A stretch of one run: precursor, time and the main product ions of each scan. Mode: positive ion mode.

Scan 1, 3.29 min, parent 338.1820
85.0273 80
95.0858 100
103.0406 69
125.0706 91
133.1027 99
162.0756 88
162.1099 85
172.1078 56
178.0978 54
189.1296 58
195.1353 57
209.1114 52
217.1349 51
282.1646 68
294.2425 70
313.0637 78
321.1751 57
336.2163 61

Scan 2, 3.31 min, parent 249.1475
86.0961 6
93.0712 6
110.0842 9
111.0443 10
111.0788 7
115.0590 7
135.0661 7
146.0739 7
172.0259 7
175.0647 9
190.0521 6
202.0556 6
204.0872 6
218.0381 8
218.8857 6
231.1109 8
247.0563 6
249.1465 100

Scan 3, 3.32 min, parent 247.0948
109.0814 13
111.0436 17
114.1290 12
119.0503 16
123.0773 13
124.0839 15
125.0972 21
127.0528 13
132.9669 12
138.0560 14
141.9876 14
188.0950 13
190.1239 26
202.0850 23
203.0655 16
235.1131 15
245.1560 14
247.0969 100

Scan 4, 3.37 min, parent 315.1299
85.0281 41
105.0335 39
149.0598 100
150.0620 17
155.1051 6
157.0493 7
167.0721 6
169.0846 6
209.1227 12
212.0981 8
213.1057 7
226.1067 6
227.1184 23
255.1133 9
255.1597 12
269.1324 17
287.1382 23
297.1259 14

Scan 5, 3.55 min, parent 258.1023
77.0373 14
105.0341 100
106.0374 21
112.9919 9
117.0912 17
147.9845 9
155.0385 6
160.9929 47
163.0757 92
164.0791 54
165.0823 6
179.0028 67
184.0030 8
193.0202 7
197.0135 49
209.0625 6
215.0249 52
258.1012 30

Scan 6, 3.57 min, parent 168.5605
77.0379 22
105.0335 100
106.0352 6
107.0401 4
107.0895 6
112.9917 16
115.0049 5
117.0439 7
121.0994 5
123.0714 4
128.9896 4
133.0015 6
140.1241 6
149.0111 9
150.1116 6
151.0298 8
157.0537 10
166.0580 24

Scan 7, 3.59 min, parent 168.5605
105.0338 100
106.0361 10
111.0439 4
112.9898 6
113.0596 3
114.0466 5
123.0799 8
125.0584 4
131.0012 11
147.0355 4
148.0465 4
151.1532 3
153.0317 5
157.0474 7
159.0586 7
160.9914 4
165.0468 6
166.0646 7

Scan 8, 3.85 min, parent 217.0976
95.0470 6
101.0569 8
102.9212 6
105.0347 16
116.0317 8
120.9393 8
128.0688 18
138.0893 6
138.9572 6
143.0870 8
148.0729 7
151.9438 10
157.0856 8
157.1171 8
159.0745 7
179.0007 11
196.0897 8
217.1004 100

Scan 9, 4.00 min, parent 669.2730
117.0711 8
123.0748 7
129.0687 7
141.0757 7
145.0997 6
155.0826 8
169.1025 14
173.0981 6
227.1410 9
261.1008 7
262.1181 6
292.1028 6
337.1072 6
359.1508 6
429.1951 6
609.2505 10
667.3961 7
669.2761 100

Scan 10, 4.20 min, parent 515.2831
94.0721 11
95.0482 10
107.0880 17
121.1020 13
131.0876 17
145.1042 12
147.1160 14
171.1199 14
177.1198 10
224.1844 10
267.1591 15
269.1379 100
270.1393 12
272.1491 11
281.1779 10
292.0764 11
401.3419 14
407.6573 10

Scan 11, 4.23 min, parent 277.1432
81.0686 5
92.9792 6
95.0863 8
113.0607 6
117.0706 5
121.0997 9
123.1169 8
133.0979 11
139.8204 5
157.1074 5
161.1090 8
195.1291 5
200.1531 5
209.1194 6
215.1052 6
221.0917 5
225.0466 6
277.1434 100

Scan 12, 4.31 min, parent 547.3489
97.1064 28
123.1142 23
135.0819 27
171.1078 32
173.0966 23
245.1430 22
307.0994 26
337.1057 92
338.1282 27
359.2454 26
369.2281 28
370.2310 34
387.2402 53
529.3422 40
530.3004 26
544.3366 34
545.3545 38
547.3562 100

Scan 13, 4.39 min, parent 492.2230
80.9495 5
89.0583 6
105.0340 39
116.0741 5
117.0924 22
119.0865 6
133.1040 6
149.0239 7
149.0603 100
150.0611 11
163.0764 29
173.1325 5
176.1187 5
193.0470 6
193.0858 18
268.0382 6
277.0666 6
429.2362 5

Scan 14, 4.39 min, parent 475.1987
79.0560 26
86.0975 11
105.0346 63
117.0922 30
137.0592 14
149.0243 27
149.0592 100
163.0771 83
164.0796 14
167.0720 18
175.0079 11
219.0572 12
221.1217 14
233.0780 17
247.0807 15
361.1900 14
385.0662 12
415.1893 14

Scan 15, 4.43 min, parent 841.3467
95.0479 7
129.0710 6
180.0995 6
181.0983 6
183.1174 8
246.1434 8
279.1755 12
339.1932 6
370.2908 13
421.2119 7
442.1508 6
481.2171 11
541.2447 10
601.2690 7
661.2752 8
781.3297 9
782.3332 6
841.3453 100

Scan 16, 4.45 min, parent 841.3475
119.0831 9
143.0861 8
165.0660 6
167.0872 6
170.1038 9
209.1332 6
221.1317 11
270.1416 6
339.2024 11
408.1934 6
481.2347 9
541.2693 7
601.2643 14
602.2738 8
661.2828 11
781.3238 11
782.3300 9
841.3457 100

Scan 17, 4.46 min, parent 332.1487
84.0444 4
105.0335 30
107.0855 3
119.0883 3
135.0812 5
149.0603 100
150.0603 4
151.0688 3
155.0309 3
165.1327 3
195.1413 3
230.1105 3
261.2300 3
279.2304 4
280.2395 4
293.1297 3
297.1733 3
312.2914 3

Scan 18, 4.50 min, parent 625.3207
91.0574 8
133.1014 9
227.9280 7
233.0808 8
243.9355 10
267.9455 12
287.9423 8
307.1996 8
331.9474 8
335.2150 10
415.9716 12
453.3600 8
475.9914 11
540.0047 12
621.9457 8
622.0304 100
623.0325 32
625.3267 62

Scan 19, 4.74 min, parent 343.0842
77.0046 3
77.0382 10
81.0331 4
95.0468 6
105.0336 100
106.0371 7
149.0600 65
150.0632 7
163.0779 5
220.9903 3
239.0037 6
265.0131 4
267.0174 5
281.0297 3
283.0269 36
284.0327 3
285.0276 11
287.0243 3

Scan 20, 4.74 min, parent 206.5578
77.0391 15
81.0330 7
95.0500 5
105.0333 100
106.0367 13
117.0084 2
147.9903 3
150.9843 2
160.9916 5
161.9952 4
162.1079 3
165.1161 3
179.0005 14
180.1738 3
195.0481 4
197.0129 11
198.0190 3
204.0571 6

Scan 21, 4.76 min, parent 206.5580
77.0378 8
81.0314 3
87.0270 3
95.0488 3
95.0856 3
97.0783 4
105.0335 100
106.0368 19
116.9987 5
134.0968 4
137.0163 4
147.9822 3
160.9905 16
162.9764 3
179.0067 14
195.0543 4
197.0138 16
199.0207 3

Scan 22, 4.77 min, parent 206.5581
77.0391 20
82.9826 9
95.0476 13
96.0519 7
105.0339 100
106.0386 11
110.9755 7
133.0160 10
150.0664 7
150.0858 8
160.9944 13
172.0858 6
178.0819 6
179.0014 26
196.0646 8
196.9476 6
197.0133 26
198.0150 10

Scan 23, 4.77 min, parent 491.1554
104.1070 3
105.0331 21
106.0372 3
149.0625 15
150.0629 3
160.9906 8
179.0013 8
184.0743 9
197.0138 9
215.0236 19
249.0461 9
267.0550 3
285.0641 5
334.0974 100
335.0962 6
371.0716 3
475.1145 4
476.1144 3

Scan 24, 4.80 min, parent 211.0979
77.0380 6
95.0482 12
105.0334 94
107.0398 6
125.9869 6
133.1077 4
135.0787 6
137.1364 5
141.0461 9
143.1422 8
148.9289 5
149.0616 100
153.0637 5
153.1237 7
161.0490 5
166.1028 7
168.0822 6
177.1283 5

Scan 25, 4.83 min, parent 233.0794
89.0609 7
115.0767 7
117.0918 6
143.0851 7
151.0992 6
157.0247 7
168.8703 6
173.1474 4
182.0669 6
189.1990 7
189.9672 4
191.0186 5
191.1677 5
191.2335 6
213.0443 5
213.0837 7
215.0580 12
233.0807 100

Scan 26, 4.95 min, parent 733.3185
129.0696 9
157.0996 43
193.1841 7
210.1174 7
221.0762 14
255.0889 8
295.1474 9
321.1671 11
331.2865 7
335.2240 6
373.1928 8
433.2209 10
493.2325 12
660.3710 7
663.4183 7
730.4352 10
731.4251 8
733.3204 100

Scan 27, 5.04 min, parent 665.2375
89.0604 5
102.0686 3
133.0836 6
144.0822 3
177.1114 4
273.2226 3
337.1061 64
338.1122 12
351.0692 2
351.1228 100
352.1222 24
353.1307 6
355.2864 2
407.0591 4
409.0612 3
662.3904 3

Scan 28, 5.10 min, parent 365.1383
126.9866 7
149.0090 7
149.0714 7
163.0768 14
181.1307 8
183.9483 7
190.0845 7
193.0206 8
209.1202 9
217.1228 7
237.0600 10
244.0932 15
274.0217 9
276.1386 7
328.2841 8
329.2083 8
349.2223 7
365.1374 100

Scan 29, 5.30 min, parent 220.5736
77.0377 8
97.0999 5
105.0336 100
108.9616 4
128.9676 3
137.1322 4
138.0535 4
140.9644 4
141.0662 4
155.9919 4
160.9908 15
165.0022 4
179.0073 4
197.0123 31
198.9937 4
209.0256 4
215.0233 16
218.0682 4

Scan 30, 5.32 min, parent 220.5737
79.0556 14
91.0536 19
105.0344 100
107.0833 12
115.0543 12
116.9706 13
147.9831 10
159.1064 11
160.1436 9
160.9000 9
160.9936 12
165.9930 9
179.0031 13
180.9967 9
190.0721 12
190.9963 9
197.0114 32
215.0234 25

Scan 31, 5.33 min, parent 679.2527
81.0703 2
133.0867 6
159.1187 2
227.1302 3
233.0696 2
288.2121 3
335.1877 3
337.1065 100
338.1113 27
359.1901 2
365.1370 48
366.1395 13
462.1294 2
492.3093 2
518.2516 3
609.3457 2
676.3946 3
677.3384 3

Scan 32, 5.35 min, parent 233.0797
81.0700 15
102.0299 10
105.0356 7
109.0992 5
118.9691 10
119.0050 9
123.0832 7
138.1017 7
147.9800 6
163.1387 6
176.0642 10
178.9995 19
193.0081 7
196.0978 7
197.0495 7
215.0365 7
224.9102 5
233.0800 100

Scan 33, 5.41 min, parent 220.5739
77.0384 12
105.0095 4
105.0331 100
106.0388 10
128.9635 5
147.0299 4
148.9718 3
157.0582 4
160.9945 12
167.0057 4
177.0067 5
178.9993 6
197.0159 22
198.0212 5
199.0186 3
209.0663 4
212.9875 4
215.0234 28

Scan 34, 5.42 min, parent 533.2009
105.0332 48
106.0371 3
149.0603 2
160.9915 9
163.0762 27
164.0791 3
179.0030 9
197.0126 8
215.0238 5
301.1108 17
362.1290 100
363.1327 13
364.1240 4
381.1005 2
399.1124 5
503.1381 12
504.1433 4
521.1504 4

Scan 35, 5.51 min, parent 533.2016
77.0389 2
105.0335 41
106.0375 3
160.9919 9
163.0763 31
164.0801 3
179.0021 8
197.0119 9
215.0242 6
301.1105 21
302.1127 2
362.1289 100
363.1284 11
381.1004 2
399.1120 4
503.1379 10
504.1410 3
521.1486 6

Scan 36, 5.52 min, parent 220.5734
77.0368 4
81.0334 5
95.0487 5
105.0336 100
106.0377 9
117.0013 4
149.9871 4
160.9908 8
163.0770 12
164.0827 5
172.9863 4
179.0001 18
182.9718 4
195.1105 5
197.0123 15
199.0099 4
209.0635 7
215.0247 21

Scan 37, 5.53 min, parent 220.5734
77.0391 10
105.0335 100
106.0389 9
107.0385 3
117.0024 7
121.0643 3
128.9654 3
131.9769 4
160.9933 10
163.0736 12
178.1112 3
179.0008 5
191.0076 3
197.0134 15
197.9814 4
209.0630 4
215.0244 27
218.0697 3

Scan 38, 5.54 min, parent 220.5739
77.0356 12
81.0330 7
95.0441 5
105.0337 100
106.0376 9
130.9783 6
150.9799 6
159.0497 5
160.9931 13
163.0768 6
174.0103 5
179.0028 16
197.0124 30
203.1894 6
209.0676 7
212.9863 8
215.0218 23
216.0309 4

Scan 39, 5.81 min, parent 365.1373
89.0609 5
109.1048 2
114.0262 3
126.0238 2
133.0863 10
157.1102 2
195.1003 2
195.1275 4
198.7774 2
217.1273 5
243.0980 5
279.0427 2
285.2559 3
322.2258 3
322.7263 2
363.2147 2
363.2532 13
365.1393 100

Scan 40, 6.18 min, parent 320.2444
89.0233 82
90.0265 6
145.0196 6
145.0869 100
146.0882 12
163.0272 9
173.0802 5
201.1504 29
202.1537 3
207.0502 3
219.1590 7
233.0719 6
244.2415 3
247.1686 5
303.2215 3
304.2201 6
318.2055 24
318.7062 15

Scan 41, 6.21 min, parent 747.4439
89.0591 4
133.0876 5
177.1146 7
179.0682 7
197.0823 2
259.0356 7
315.0978 10
333.1080 5
345.1816 2
389.1718 12
445.2335 100
446.2381 20
729.5369 3

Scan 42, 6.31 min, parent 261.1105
79.0555 9
80.0564 6
81.0683 5
84.9600 5
95.0837 13
107.0869 6
108.0935 7
121.0697 7
123.1149 6
124.0891 7
148.9736 6
166.9836 5
189.9023 6
245.1048 6
245.2217 13
253.9037 5
259.1755 12
261.1127 100

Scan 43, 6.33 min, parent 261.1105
97.9660 4
134.0592 7
137.1305 6
145.9683 5
147.1222 7
150.9700 3
163.1566 10
174.0069 7
179.1151 3
189.0086 5
194.0145 11
201.0588 4
205.1952 7
226.1243 7
235.8942 7
245.2160 6
251.0278 7
261.1080 100

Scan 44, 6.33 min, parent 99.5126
78.9984 34
88.0039 100
88.0267 17
94.0278 11
96.0091 31
97.0103 71
98.0107 24

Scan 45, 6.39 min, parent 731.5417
89.0588 5
133.0820 6
156.0682 4
175.0976 4
185.1278 4
205.1187 4
337.2054 10
344.1664 4
374.2625 11
377.2665 100
378.2678 22
379.2686 5
383.7765 4
397.1770 4
415.1751 4
417.1363 5
433.1991 5
729.4465 4

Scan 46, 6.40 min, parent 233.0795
82.0491 10
95.0825 8
105.0349 6
115.0064 11
115.9663 7
123.1179 6
128.9619 6
131.9697 5
132.9930 9
137.0975 8
149.0121 5
151.9393 5
161.9841 10
169.9503 6
212.1517 9
216.1358 10
218.1248 10
233.0817 100

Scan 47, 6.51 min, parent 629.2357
83.0851 8
89.0579 14
106.0366 7
133.0816 10
133.9780 8
161.1160 7
173.0555 10
176.0812 8
188.1118 11
198.9906 8
246.9700 8
251.8876 8
261.1119 17
262.1031 7
337.1170 12
409.1263 13
418.0887 8
629.2339 100

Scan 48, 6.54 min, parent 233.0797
81.0688 7
89.0562 16
115.9624 10
118.9689 14
125.0045 16
125.0242 18
131.0014 11
131.9956 10
149.9489 14
152.9402 15
187.0043 11
188.9848 12
190.0021 10
190.9043 10
205.9902 12
215.0432 7
219.1375 15
233.0792 100

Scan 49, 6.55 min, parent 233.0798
85.1000 8
95.0865 23
111.1146 7
112.9679 9
118.9668 8
127.9589 8
134.9624 7
146.9683 8
149.9438 8
163.9886 7
166.9844 11
186.0051 7
190.0024 30
190.0423 8
206.0009 14
210.1329 10
211.0354 8
233.0787 100

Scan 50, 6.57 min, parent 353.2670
79.0550 2
93.0172 2
95.0162 2
112.0294 2
113.0246 3
127.9683 2
132.0103 2
216.1284 2
223.0502 2
225.0458 2
231.1437 3
232.1452 2
241.0683 2
313.2829 2
332.2210 2
351.2131 2
351.2636 3
353.2689 100

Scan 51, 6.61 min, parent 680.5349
112.0286 4
350.2587 18
350.7612 7
353.2679 100
354.2722 16

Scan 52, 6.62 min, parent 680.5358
112.0285 4
350.2597 17
350.7614 7
353.2682 100
354.2711 15

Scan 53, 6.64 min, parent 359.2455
81.0682 24
85.1003 30
95.0876 28
109.1023 36
130.9984 22
145.0164 16
148.9749 52
150.9906 36
163.0768 17
166.9854 32
169.0355 16
208.9932 22
238.0232 25
239.2392 53
240.1264 27
241.0232 100
243.0140 42
244.0168 19

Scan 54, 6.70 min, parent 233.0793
79.0546 10
114.9586 10
114.9837 10
118.9723 10
126.9565 16
134.9594 10
141.9832 14
149.9480 19
158.9820 32
163.9912 17
164.9844 14
166.9873 17
176.9778 11
187.0035 18
187.9842 11
188.0011 15
190.0009 29
233.0820 100

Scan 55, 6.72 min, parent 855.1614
239.2390 10
313.2733 36
314.2772 8
331.2850 14
359.2444 100
359.7473 39
360.2461 44
360.7468 17
361.2449 8
405.2165 22
407.2118 11
524.3828 25
524.8849 17
525.3847 11
525.8810 9
717.4785 12
718.4838 8
719.4838 8

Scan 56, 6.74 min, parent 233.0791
81.0667 27
83.0870 12
95.0860 34
105.0014 12
112.9670 12
114.9596 14
131.9779 14
132.9615 12
133.8885 13
137.9634 10
147.9902 10
148.9464 11
148.9775 10
149.9411 18
164.9789 20
187.9838 10
189.9998 43
233.0778 100

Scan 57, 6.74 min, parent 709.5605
339.2255 2
353.2069 3
353.2657 100
354.2686 16
355.2741 3
363.2633 6
363.7718 2
365.1320 2
379.2111 2
379.2836 79
380.2881 15
381.2878 6
707.5120 2

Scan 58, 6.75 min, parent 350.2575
95.0857 100
98.1033 21
112.0259 23
127.1087 16
131.0002 16
138.9246 17
149.0177 21
167.0335 22
203.0106 25
217.0423 17
222.2316 16
239.2342 64
257.2317 24
283.0508 17
307.2147 21
313.2743 56
331.2146 56
350.2612 58

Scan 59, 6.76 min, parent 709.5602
105.0331 2
168.9299 2
176.9868 2
218.0179 2
223.0604 4
305.2257 3
350.1958 2
353.2690 100
354.2683 18
363.2679 5
365.6730 3
376.2755 3
379.1118 3
379.2846 70
380.2425 5
380.2831 9
706.4821 3
707.4849 4

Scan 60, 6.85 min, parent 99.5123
79.0050 7
87.0034 5
88.0049 35
89.0040 17
90.9545 4
97.0098 100
98.0071 37

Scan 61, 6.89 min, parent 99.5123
79.0004 14
83.9980 11
88.0028 62
89.0026 14
93.0017 24
97.0084 100
98.0047 67

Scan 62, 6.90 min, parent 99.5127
80.0000 4
83.9952 2
84.9957 6
88.0043 38
89.0015 11
92.9531 5
96.0114 2
97.0095 100
97.9537 3
98.0072 8

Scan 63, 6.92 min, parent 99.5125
75.9263 9
76.9322 6
78.9977 7
80.9933 9
84.9450 6
87.0065 9
87.9100 4
87.9758 4
88.0042 100
88.9969 9
97.0081 70
98.0067 61

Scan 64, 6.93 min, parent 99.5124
78.9996 62
84.9441 13
88.0037 53
93.0018 8
97.0102 100
98.0083 5

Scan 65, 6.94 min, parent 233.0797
83.0854 9
137.9636 6
156.9563 8
167.9592 9
174.0921 12
174.9629 8
185.9915 4
192.8710 7
197.0209 9
208.1338 10
211.8634 5
215.0941 7
233.0815 100

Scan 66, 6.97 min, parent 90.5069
79.0176 22
79.9958 23
88.0047 100
88.8506 13

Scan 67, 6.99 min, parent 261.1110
82.0585 5
83.0863 5
99.0783 4
119.0537 4
123.1184 6
125.1354 5
145.1041 4
174.0906 4
190.0072 10
192.0024 6
204.0236 4
208.0118 10
218.0322 6
228.8974 8
231.1497 4
242.7518 5
243.8862 4
261.1126 100

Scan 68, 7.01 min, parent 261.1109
81.0695 4
83.0857 5
84.9593 4
102.9672 5
116.9705 3
139.0756 5
143.9910 4
168.9931 4
177.9907 3
190.0009 6
196.8682 3
215.8728 5
230.8817 4
252.9164 4
253.2504 3
256.8866 3
257.8723 4
261.1118 100

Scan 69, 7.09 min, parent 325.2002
97.0997 19
98.9610 12
115.9603 10
118.9685 24
137.9255 13
139.0732 13
149.0913 12
168.8712 11
190.0175 11
207.0164 11
228.8920 11
237.0332 14
245.8837 34
261.9016 41
263.8904 32
279.9071 20
307.8706 12
325.2029 100

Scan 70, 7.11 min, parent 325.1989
81.0701 14
111.0796 11
135.1155 12
150.8393 10
153.1302 10
154.0112 9
175.0111 9
187.2276 13
204.8587 10
222.8683 13
230.8648 9
233.8954 12
238.8851 12
242.8357 13
245.8757 10
263.8918 15
323.1974 14
325.2001 100

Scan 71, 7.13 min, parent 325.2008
77.0046 16
107.0856 13
133.9632 13
152.9836 14
156.9866 14
192.8772 13
229.0029 15
230.8910 21
231.9079 13
235.8963 14
259.9061 13
261.8946 69
279.9090 45
281.8953 13
283.2724 15
289.1739 16
323.1476 23
325.2049 100

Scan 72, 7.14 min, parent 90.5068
78.9977 14
83.9963 41
88.0043 100
88.0210 34

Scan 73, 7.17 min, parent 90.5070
84.9455 67
88.0008 28
88.0231 65
89.0037 100

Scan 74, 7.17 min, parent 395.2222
116.9726 19
129.9857 19
132.9945 18
143.0035 21
156.9756 22
167.0114 18
167.0352 21
174.9862 23
179.0085 17
189.0059 33
199.0014 27
313.1669 25
331.1750 45
333.1842 16
349.1917 64
351.1838 26
367.1991 100
372.2078 18

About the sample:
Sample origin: Homo sapiens
MS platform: maXis
Preparation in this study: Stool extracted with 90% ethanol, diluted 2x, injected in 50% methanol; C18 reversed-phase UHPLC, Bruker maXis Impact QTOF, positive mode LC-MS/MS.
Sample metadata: treatment: antibiotic use: <1 week; material: stool; extract: 90% ethanol; cesarean delivery: No; clinical group: rotavirus vaccine non-responder
Data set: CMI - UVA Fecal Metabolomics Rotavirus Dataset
